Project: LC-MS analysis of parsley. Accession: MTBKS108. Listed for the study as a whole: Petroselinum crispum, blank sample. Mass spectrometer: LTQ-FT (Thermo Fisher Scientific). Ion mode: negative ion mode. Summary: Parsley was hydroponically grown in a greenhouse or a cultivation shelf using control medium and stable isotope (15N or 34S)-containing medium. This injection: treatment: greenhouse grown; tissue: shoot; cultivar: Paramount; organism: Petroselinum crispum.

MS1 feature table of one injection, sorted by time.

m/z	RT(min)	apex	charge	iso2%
477.1979	32.61	2.6e4	-	-
627.1565	32.65	6.0e4	1	4
507.2085	32.77	7.3e4	1	4
570.1829	32.77	3.5e4	1	-
390.1343	32.77	2.6e4	1	-
461.2030	32.77	2.1e4	1	-
478.2058	32.81	4.0e4	1	-
377.1818	32.81	2.4e4	1	-
815.3186	32.81	2.1e4	1	-
521.1515	32.85	2.1e4	1	-
449.1668	32.89	6.9e4	1	-
725.2509	32.89	2.8e4	1	-
729.2820	32.98	6.0e4	1	7
564.1362	32.98	2.4e4	1	-
405.1769	33.01	6.1e4	1	-
609.1466	33.01	5.2e4	1	7
795.3290	33.01	4.7e4	1	-
479.2138	33.01	2.6e4	-	-
839.3185	33.01	2.5e4	1	-
345.1558	33.01	2.3e4	1	-
550.1936	33.01	2.3e4	-	-
654.2042	33.01	1.9e4	1	-
479.1773	33.05	6.7e4	1	-
451.1824	33.05	3.9e4	1	-
809.2720	33.09	2.8e4	-	-
549.1102	33.09	2.2e4	1	-
597.2038	33.13	2.4e4	1	-
405.1041	33.17	7.9e4	1	-
707.2769	33.17	7.3e4	1	-
343.1037	33.17	2.5e4	1	-
539.1620	33.17	2.3e4	1	-
783.2556	33.25	2.6e4	1	-
325.0966	33.34	2.8e4	1	-
469.1929	33.38	4.8e4	1	-
771.3287	33.42	3.2e4	1	9
405.1405	33.42	1.9e4	-	-
411.1273	33.46	3.4e4	1	-
925.2823	33.46	2.6e4	1	-
835.2844	33.46	2.3e4	1	-
549.1828	33.54	2.5e4	1	-
903.3344	33.54	2.0e4	1	-
903.3703	33.58	6.5e4	1	10
479.2136	33.58	3.9e4	1	-
873.8742	33.58	2.2e4	2	-
873.3238	33.58	1.9e4	1	-
479.1771	33.62	9.1e4	1	2
791.3184	33.62	4.3e4	1	-
501.1729	33.62	2.0e4	1	-
413.1666	33.66	5.6e4	1	-
367.1611	33.66	5.5e4	1	-
465.1617	33.66	3.7e4	1	-
377.1455	33.66	3.5e4	1	-
419.1560	33.66	2.0e4	1	-
784.1488	33.70	3.7e4	1	9
539.1983	33.70	3.4e4	1	-
645.2612	33.78	6.4e4	1	7
487.1460	33.86	2.6e4	-	-
616.2249	33.86	2.3e4	1	-
595.2607	33.90	4.6e4	1	-
535.2034	33.94	2.0e4	1	-
647.2194	33.94	1.9e4	1	-
528.2383	33.94	1.9e4	-	-
649.2380	33.94	1.8e4	1	-
489.2192	33.98	3.0e4	1	-
495.2084	33.98	2.0e4	1	-
881.3287	33.98	1.9e4	1	-
579.1570	34.06	3.0e4	1	-
739.2660	34.06	1.9e4	1	-
909.3234	34.10	7.3e4	1	11
369.1768	34.10	4.8e4	1	-
494.1518	34.10	2.4e4	1	-
621.2400	34.10	2.2e4	1	-
529.1333	34.10	1.8e4	1	-
855.3133	34.14	4.0e4	1	-
747.2348	34.18	4.2e4	1	-
299.1139	34.18	2.5e4	1	-
345.1193	34.22	9.1e4	1	-
315.0724	34.26	8.5e4	1	-
541.2503	34.26	3.9e4	1	-
591.1931	34.26	2.7e4	1	-
577.1777	34.30	5.9e4	1	-
521.1877	34.34	5.0e4	1	-
481.1358	34.34	1.8e4	1	-
429.1798	34.38	8.2e4	1	-
771.1981	34.38	5.5e4	1	7
475.1855	34.38	4.6e4	1	7
411.1695	34.38	3.4e4	1	-
481.1929	34.38	3.0e4	1	-
817.2035	34.42	5.6e4	1	-
879.3527	34.42	2.7e4	1	-
407.1561	34.42	2.4e4	-	-
593.1514	34.42	2.0e4	1	-
395.1926	34.46	2.8e4	1	-
653.2564	34.46	1.9e4	1	-
425.1667	34.50	7.7e4	1	-
799.3613	34.50	2.1e4	1	-
323.1351	34.50	2.1e4	-	-
685.3187	34.50	1.9e4	1	-
379.1612	34.54	6.8e4	1	-
829.3342	34.54	6.2e4	1	9
